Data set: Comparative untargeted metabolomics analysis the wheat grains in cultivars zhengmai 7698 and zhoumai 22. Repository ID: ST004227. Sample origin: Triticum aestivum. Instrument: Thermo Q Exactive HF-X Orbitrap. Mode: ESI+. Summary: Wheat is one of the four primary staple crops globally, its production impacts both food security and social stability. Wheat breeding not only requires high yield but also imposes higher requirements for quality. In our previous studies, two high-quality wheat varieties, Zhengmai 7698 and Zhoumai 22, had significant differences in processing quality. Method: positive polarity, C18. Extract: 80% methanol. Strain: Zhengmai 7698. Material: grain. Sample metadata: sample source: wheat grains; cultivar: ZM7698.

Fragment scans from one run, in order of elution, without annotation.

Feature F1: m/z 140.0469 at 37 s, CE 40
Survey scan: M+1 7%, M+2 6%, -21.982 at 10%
140.0469; 46 / 130.9818; 49 / 125.0230; 100 / 75.0675; 29 / 61.9647; 24 / 56.0401; 27

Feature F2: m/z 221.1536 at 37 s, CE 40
160.0758; 7 / 148.0757; 6 / 58.0659; 100

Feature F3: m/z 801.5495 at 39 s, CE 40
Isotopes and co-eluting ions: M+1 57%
801.5472; 100 / 300.9708; 36 / 300.9100; 18 / 299.8877; 10 / 268.8533; 11 / 235.1801; 9 / 184.0727; 12 / 146.0052; 10 / 81.0703; 11

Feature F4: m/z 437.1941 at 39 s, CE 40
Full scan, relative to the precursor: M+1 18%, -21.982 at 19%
437.1904; 100 / 311.1812; 4 / 300.9569; 7 / 208.8838; 4 / 174.9035; 4 / 124.9647; 3

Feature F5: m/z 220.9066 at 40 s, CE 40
220.9063; 4 / 160.0756; 7 / 148.0758; 6 / 74.0607; 4 / 58.0658; 100

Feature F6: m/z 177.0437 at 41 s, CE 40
159.9459; 8 / 158.9740; 18 / 149.0598; 8 / 149.0111; 9 / 148.9897; 40 / 145.0280; 14 / 132.9948; 25 / 131.0016; 9 / 130.9791; 100 / 114.9843; 45 /
102.9486; 9 / 90.9482; 17 / 88.9690; 9 / 84.9603; 19 / 72.9378; 18 / 70.9585; 25 / 56.9430; 25 / 55.9352; 9

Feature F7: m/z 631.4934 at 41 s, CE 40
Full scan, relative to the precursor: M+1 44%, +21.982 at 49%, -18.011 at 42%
631.4921; 100 / 413.0324; 9 / 300.9758; 16 / 300.9442; 10 / 203.8485; 10 / 88.0920; 8

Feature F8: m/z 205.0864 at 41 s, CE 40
191.9720; 6 / 177.9561; 5 / 145.9664; 4 / 58.0658; 100

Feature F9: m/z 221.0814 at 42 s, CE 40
160.0757; 7 / 148.0757; 6 / 74.0606; 4 / 58.0658; 100

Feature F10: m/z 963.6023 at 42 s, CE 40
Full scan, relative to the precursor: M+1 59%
963.6000; 100 / 904.9656; 10 / 874.4998; 9 / 785.5231; 10 / 709.8378; 21 / 461.2954; 9 / 300.9601; 57

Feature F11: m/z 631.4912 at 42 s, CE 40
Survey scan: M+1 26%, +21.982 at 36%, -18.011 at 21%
631.4871; 99 / 300.9488; 16 / 214.7556; 100 / 78.9254; 8

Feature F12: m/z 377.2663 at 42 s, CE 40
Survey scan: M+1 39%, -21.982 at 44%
377.2679; 100 / 300.9763; 16 / 214.8792; 44 / 214.8408; 28 / 214.8037; 10 / 208.8847; 13 / 101.0571; 9 / 57.0707; 19
